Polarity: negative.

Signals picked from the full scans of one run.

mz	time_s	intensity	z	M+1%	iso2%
571.874	99	2.8e1	-	-	-
417.949	100	4.1e1	-	-	-
572.878	100	3.7e1	-	-	-
196.952	100	3.5e1	-	-	-
1031.329	106	1.1e3	1	44	7
1354.419	106	9.9e1	-	-	-
1148.353	106	4.4e1	-	-	-
436.039	107	9.4e2	1	21	-
1355.438	107	4.2e2	1	55	-
1194.389	107	2.2e2	-	-	-
1678.536	107	1.7e2	-	-	-
1515.480	107	1.6e2	-	-	-
598.091	107	1.5e2	-	-	-
191.017	108	3.7e1	-	-	-
760.149	108	3.5e1	-	-	-
439.034	108	3.3e1	-	-	-
111.011	108	2.8e1	-	-	-
763.214	109	2.4e3	1	33	25
422.085	109	7.2e1	-	-	-
1059.323	109	6.7e1	-	-	-
819.136	109	4.0e1	-	-	-
816.129	109	3.8e1	-	-	-
937.164	110	9.9e1	-	-	-
891.099	110	8.9e1	-	-	-
889.095	110	6.6e1	1	73	-
306.078	110	5.5e1	-	-	-
1943.650	110	4.4e1	-	-	-
1620.524	110	4.1e1	-	-	-
611.143	111	1.8e3	1	29	14
631.170	111	5.4e2	1	25	-
667.062	111	2.7e2	1	32	30
117.018	111	1.9e2	-	-	-
568.078	111	6.7e1	1	43	-
513.146	112	4.7e2	1	25	-
287.957	112	7.0e1	-	-	-
156.896	112	4.3e1	-	-	-
736.014	112	4.1e1	-	-	-
664.060	112	3.8e1	-	-	-
250.942	112	3.3e1	-	-	-
645.187	115	1.5e3	1	28	-
